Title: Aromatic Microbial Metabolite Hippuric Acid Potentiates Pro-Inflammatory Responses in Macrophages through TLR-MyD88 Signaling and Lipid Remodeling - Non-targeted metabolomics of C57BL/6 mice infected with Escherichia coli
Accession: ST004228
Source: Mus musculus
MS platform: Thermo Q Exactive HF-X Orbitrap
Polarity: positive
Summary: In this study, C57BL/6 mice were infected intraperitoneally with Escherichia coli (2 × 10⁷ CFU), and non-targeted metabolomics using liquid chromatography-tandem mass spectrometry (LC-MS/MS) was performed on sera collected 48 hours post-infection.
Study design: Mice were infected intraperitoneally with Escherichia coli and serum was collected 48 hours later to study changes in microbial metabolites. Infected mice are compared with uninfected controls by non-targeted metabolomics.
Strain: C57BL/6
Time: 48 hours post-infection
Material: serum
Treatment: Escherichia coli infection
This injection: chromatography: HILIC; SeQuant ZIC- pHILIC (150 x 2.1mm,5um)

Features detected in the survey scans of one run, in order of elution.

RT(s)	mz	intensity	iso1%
519	98.9844	6.2e5	-
519	86.0962	3.6e5	-
519	64.7779	3.0e5	-
520	174.0877	4.1e6	-
520	64.5266	4.0e6	-
520	233.1137	1.3e6	-
520	280.0925	6.3e5	-
520	445.1635	6.2e5	-
520	245.1137	4.2e5	-
520	64.7775	3.3e5	-
521	248.1132	9.9e5	-
521	336.0877	9.4e5	-
521	127.0393	7.8e5	-
521	247.1405	7.4e5	-
521	627.0813	5.2e5	-
522	85.0287	1.7e6	-
522	386.1469	1.7e6	-
522	219.1343	1.4e6	-
522	131.0456	1.2e6	-
522	145.0499	8.1e5	-
522	346.1248	5.0e5	-
522	114.0553	4.9e5	-
523	186.1064	5.6e6	-
523	144.0659	2.4e6	-
523	127.0329	1.1e6	-
523	191.0779	1.1e6	-
523	206.0486	6.8e5	-
523	231.0930	5.1e5	-
525	204.0871	2.9e6	-
525	131.6359	2.1e6	-
525	387.0361	8.4e5	-
525	57.5236	5.1e5	-
526	173.0813	7.6e5	-
528	270.1188	3.0e6	-
528	72.0556	1.8e6	-
528	199.2007	1.8e6	-
528	458.1682	1.4e6	-
528	307.0265	1.1e6	-
528	135.0849	9.6e5	-
528	87.0555	9.3e5	-
528	465.0998	7.1e5	-
529	94.0623	4.2e6	-
529	215.0702	2.7e6	-
529	57.0449	1.3e6	-
529	383.1163	1.3e6	-
530	343.1649	3.0e6	-
530	311.1242	1.8e6	-
530	391.1022	1.2e6	-
531	87.0791	2.2e6	-
531	204.0566	9.1e5	-
532	115.0506	2.2e6	-
532	239.1493	7.7e5	-
532	91.0519	5.4e5	-
536	261.1449	4.0e6	-
536	132.5192	3.1e6	-
536	191.1029	1.1e6	-
537	132.0905	4.0e6	-
537	110.0273	2.8e6	-
537	194.1181	1.1e6	-
537	298.9569	8.6e5	-
537	219.0980	4.6e5	-
537	79.0214	4.3e5	-
538	189.1238	5.2e6	-
538	217.1300	2.5e6	-
538	83.0606	1.8e6	-
538	251.0700	8.4e5	-
539	288.0752	1.3e6	-
539	115.0950	4.5e5	-
539	225.1319	4.2e5	-
539	329.0055	4.1e5	-
540	348.0905	4.9e6	9
540	59.0607	3.8e6	-
540	308.0980	3.3e6	-
540	174.0878	8.1e5	-
540	155.1069	5.4e5	-
540	288.0177	4.6e5	-
540	364.0646	4.6e5	-
540	190.0503	3.9e5	-
540	213.0944	3.5e5	-
540	462.1471	3.2e5	-
541	712.8318	1.8e6	65
541	158.1180	1.0e6	-
541	121.0286	3.8e5	-
542	147.0614	2.7e6	-
542	147.0894	1.9e6	-
542	112.0872	6.8e5	-
542	172.1166	6.8e5	-
542	147.0560	6.4e5	-
542	143.1070	4.5e5	-
544	147.0708	3.7e6	-
544	152.1285	2.7e6	-
544	472.1780	1.8e6	-
544	126.0553	8.2e5	-
544	84.0467	6.6e5	-
544	269.1152	6.1e5	-
544	149.1176	5.7e5	-
544	199.1697	5.3e5	-
544	88.1123	3.8e5	-
544	84.0382	2.9e5	-
545	147.0910	3.9e6	-
